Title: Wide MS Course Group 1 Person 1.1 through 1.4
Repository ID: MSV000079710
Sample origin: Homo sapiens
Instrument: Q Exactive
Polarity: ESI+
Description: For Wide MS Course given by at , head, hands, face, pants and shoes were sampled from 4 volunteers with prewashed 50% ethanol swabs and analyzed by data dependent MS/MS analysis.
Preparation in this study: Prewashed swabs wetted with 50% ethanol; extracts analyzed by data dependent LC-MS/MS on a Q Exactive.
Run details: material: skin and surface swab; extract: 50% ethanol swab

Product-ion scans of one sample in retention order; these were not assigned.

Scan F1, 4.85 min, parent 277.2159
81.070|85
91.056|52
93.070|63
95.086|100
99.081|38
105.070|46
107.086|62
109.102|55
119.086|42
121.101|66
133.101|40
135.117|47
149.025|42
149.096|36

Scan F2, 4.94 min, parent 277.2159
81.070|54
91.055|16
93.070|35
95.086|100
105.070|16
107.086|29
109.101|31
119.086|17
121.101|27
128.017|30
133.101|15
135.117|25
149.132|16
181.122|22

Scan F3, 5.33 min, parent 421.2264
146.982|12
221.055|4
227.200|4
321.143|10
341.266|100
342.269|25
421.232|33

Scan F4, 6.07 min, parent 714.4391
89.060|4
589.428|100
590.432|39
591.434|6
633.454|15
634.458|13
635.461|4

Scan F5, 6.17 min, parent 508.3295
85.102|3
89.061|11
133.086|8
177.112|3
227.201|6
283.175|4
383.313|100
384.316|29
385.320|3
427.339|19
428.342|18
429.348|3
463.270|3

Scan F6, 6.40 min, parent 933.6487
87.045|4
89.061|4
108.087|2
112.088|4
117.092|9
133.087|3
175.134|3
227.204|13
228.208|10
229.209|5
309.283|4
753.148|3
809.385|3
933.647|100

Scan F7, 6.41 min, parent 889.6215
80.032|1
87.045|2
89.061|5
115.077|2
117.093|2
133.087|3
159.882|1
227.204|10
228.207|7
229.211|5
262.077|2
552.500|1
664.269|2
889.621|100

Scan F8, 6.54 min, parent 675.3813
98.986|26
112.088|3
117.093|6
146.933|17
226.900|100
228.899|5
485.389|9
555.431|7
675.372|67

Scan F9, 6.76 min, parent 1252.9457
101.097|10
115.112|82
117.085|7
117.093|39
173.156|100
174.160|8
175.135|12
231.199|8
295.114|6
302.881|6
324.984|8
443.796|6
587.430|6
1234.112|9

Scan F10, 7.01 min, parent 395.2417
85.029|4
89.061|5
90.973|4
90.978|20
116.925|4
135.966|4
158.966|6
189.009|5
206.120|7
303.234|15
331.180|4
349.235|46
350.244|15
395.240|100

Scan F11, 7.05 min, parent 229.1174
106.041|17
110.072|13
122.073|11
147.068|51
147.081|12
148.089|28
149.072|12
149.084|20
161.084|11
165.011|11
187.098|40
188.094|23
188.108|100
189.114|39

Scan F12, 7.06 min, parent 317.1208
80.949|10
90.978|2
110.072|3
112.088|3
113.061|3
130.824|2
149.061|5
149.085|3
150.066|3
151.099|2
153.940|2
162.828|3
291.869|3
317.120|100

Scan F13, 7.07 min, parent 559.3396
95.050|5
127.023|6
128.924|6
149.098|5
204.957|13
222.965|83
223.971|6
224.964|5
261.020|4
278.999|6
279.027|100
280.030|14
335.089|19

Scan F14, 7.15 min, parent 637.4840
177.130|23
191.109|7
233.190|72
234.196|10
293.158|8
295.174|30
349.222|24
377.213|8
395.226|12
433.282|11
563.410|42
564.418|13
619.472|100
620.476|56

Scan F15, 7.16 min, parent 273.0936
97.066|6
110.072|6
111.093|7
136.088|5
147.000|9
150.105|11
151.099|4
163.099|4
165.011|9
167.009|4
174.011|10
201.166|4
203.146|4
273.094|100

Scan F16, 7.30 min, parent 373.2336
80.949|4
90.977|81
95.087|4
112.088|4
230.921|4
327.227|100
328.236|27
373.237|31

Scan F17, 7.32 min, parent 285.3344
80.948|1
85.102|1
90.978|1
240.232|3
241.239|1
285.334|100

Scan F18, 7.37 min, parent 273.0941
110.072|4
122.073|3
124.088|3
146.999|3
150.104|10
165.010|8
167.009|2
174.011|8
176.008|4
201.166|6
230.142|2
232.072|2
233.079|5
273.094|100

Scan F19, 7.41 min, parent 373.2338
80.949|5
90.977|81
139.913|3
327.193|8
327.226|100
328.229|27
329.247|4

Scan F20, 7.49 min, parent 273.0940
90.978|3
97.077|3
109.077|5
110.073|7
112.088|6
124.088|4
149.083|4
150.104|9
165.010|9
174.010|7
188.095|3
189.115|3
216.127|3
273.094|100

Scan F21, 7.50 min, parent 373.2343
90.977|66
327.193|5
327.227|100
328.231|23
373.236|20

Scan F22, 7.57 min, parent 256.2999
87.978|4
104.010|4
110.073|4
122.072|2
136.088|3
148.088|2
149.084|4
173.084|3
175.100|4
176.095|3
190.109|2
215.104|5
216.128|4
256.300|100

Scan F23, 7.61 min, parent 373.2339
90.977|71
144.864|3
327.193|6
327.226|100
328.230|21
373.238|26

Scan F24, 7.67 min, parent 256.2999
87.978|4
104.010|4
110.073|4
134.073|3
136.088|4
148.089|4
173.084|4
174.080|4
175.100|6
214.112|5
215.107|5
216.128|4
217.123|4
256.299|100

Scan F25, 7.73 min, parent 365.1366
80.949|3
90.972|2
90.978|11
95.061|2
134.916|2
158.966|4
163.000|3
184.889|14
243.103|3
261.802|2
267.738|2
319.230|2
325.141|2
365.137|100

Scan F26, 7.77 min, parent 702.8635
90.977|41
158.964|52
226.951|100
227.954|5
294.939|7
362.926|19
430.913|6

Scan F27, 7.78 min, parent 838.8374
90.977|31
158.964|44
226.930|5
226.951|100
227.957|4
286.995|5
294.939|9
362.926|24
430.913|18

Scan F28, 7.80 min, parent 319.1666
80.949|1
90.978|4
149.073|3
184.889|28
213.115|1
234.863|1
252.880|4
256.847|1
274.859|9
278.144|2
319.166|100

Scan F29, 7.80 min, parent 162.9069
90.948|11
105.034|94
107.062|38
113.964|100
116.952|11
116.972|12
117.980|12
118.968|18
119.977|13
121.016|20
124.089|18
131.976|48
139.027|20
148.087|43

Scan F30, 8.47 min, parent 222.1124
113.965|21
119.051|26
137.966|19
141.959|20
155.975|100
156.983|34
159.948|13
159.972|22
174.993|22
177.959|65
178.123|30
200.972|91
205.125|11
222.116|57

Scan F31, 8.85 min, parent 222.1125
91.056|18
113.965|21
119.051|23
132.960|18
137.966|19
141.961|26
155.975|100
156.985|37
159.971|34
163.041|19
177.956|58
178.125|34
200.972|95
222.116|86
